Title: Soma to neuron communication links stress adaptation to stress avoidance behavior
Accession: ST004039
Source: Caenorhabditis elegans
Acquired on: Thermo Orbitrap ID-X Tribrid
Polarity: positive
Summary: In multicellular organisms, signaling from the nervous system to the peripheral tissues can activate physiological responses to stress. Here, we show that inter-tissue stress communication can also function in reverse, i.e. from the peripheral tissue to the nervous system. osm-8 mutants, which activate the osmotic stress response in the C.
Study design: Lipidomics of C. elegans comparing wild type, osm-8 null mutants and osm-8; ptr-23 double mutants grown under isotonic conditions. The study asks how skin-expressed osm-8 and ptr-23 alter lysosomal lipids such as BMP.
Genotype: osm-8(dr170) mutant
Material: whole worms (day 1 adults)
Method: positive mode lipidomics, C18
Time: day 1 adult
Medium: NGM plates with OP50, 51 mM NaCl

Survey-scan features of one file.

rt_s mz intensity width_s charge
1266 867.7405 9.2e5 8 1
1267 946.8795 1.1e7 8 1
1267 940.8323 4.0e6 6 1
1267 939.8190 2.0e6 26 -
1267 952.8296 1.7e6 12 1
1267 998.9105 1.1e6 8 1
1269 876.8009 5.9e7 11 1
1269 921.8669 2.3e6 14 1
1270 888.8011 1.3e8 6 1
1270 850.7857 2.2e7 6 1
1270 958.8797 1.5e7 6 1
1270 893.7562 9.1e5 6 1
1272 972.8953 1.6e7 6 1
1272 934.8758 3.7e6 18 1
1272 952.8553 1.4e6 9 1
1273 902.8164 8.9e7 6 1
1273 928.8320 1.5e7 8 1
1273 865.8046 9.8e6 11 1
1273 986.9108 7.8e6 8 1
1275 839.7891 1.1e6 9 1
1276 960.8943 1.1e7 14 1
1276 954.8477 2.2e6 8 1
1276 493.4081 1.0e6 72 -
1278 890.8166 7.8e7 6 1
1278 974.9096 8.0e6 9 1
1278 479.3924 1.7e6 265 -
1278 853.8046 1.0e6 11 -
1278 895.7720 1.0e6 6 1
1281 916.8320 7.2e7 11 1
1281 904.8319 2.8e7 11 1
1281 878.8168 2.0e7 6 1
1281 942.8480 7.1e6 11 1
1281 949.8982 1.9e6 14 1
1283 930.8475 5.0e7 6 1
1283 958.8797 8.3e6 6 1
1283 1000.9261 7.2e6 8 1
1283 478.3890 5.7e6 263 -
1283 956.8636 5.2e6 6 1
1283 1014.9418 3.0e6 8 1
1283 492.4047 3.0e6 81 -
1283 963.9121 1.5e6 12 1
1283 971.8776 1.3e6 6 -
1284 893.8357 4.4e6 9 1
1284 848.8062 9.0e5 6 1
1286 988.9234 3.1e6 18 1
1287 369.3515 3.0e7 5 1
1287 918.8449 1.6e7 18 1
1287 1333.3215 1.3e7 5 1
1287 675.6776 6.6e6 5 1
1287 1002.9378 2.0e6 14 1
1287 1332.3155 1.7e6 5 -
1287 703.7093 1.1e6 5 1
1290 944.8638 1.6e7 6 1
1290 874.8220 3.3e6 6 1
1290 888.8377 3.1e6 6 1
1290 970.8795 1.6e6 6 -
1290 914.8532 9.3e5 6 1
1292 906.8482 6.8e6 6 1
1292 972.8953 2.7e6 14 1
1292 862.8221 2.4e6 6 1
1293 958.8795 3.4e6 8 -
1295 932.8635 1.0e7 9 1
1295 876.8373 5.5e6 8 1
1295 902.8533 2.6e6 12 1
1296 391.2843 5.6e6 621 1
1296 947.8829 4.2e6 8 1
1296 921.8671 2.0e6 9 -
1298 890.8532 1.8e6 11 1
1298 864.8375 1.1e6 6 1
1299 916.8688 2.0e6 6 1
1301 934.8757 2.7e6 15 1
1302 960.8951 3.0e6 17 1
1304 904.8688 2.5e6 6 1
1307 974.9112 1.9e6 7 1
1311 962.9113 9.1e5 6 1
1555 436.3420 1.9e6 287 1
1564 413.2661 1.4e6 213 1
1583 268.9985 8.6e6 6 1
1583 433.0045 1.8e6 6 -
1583 351.0015 1.1e6 6 -
1583 515.0077 1.1e6 6 -
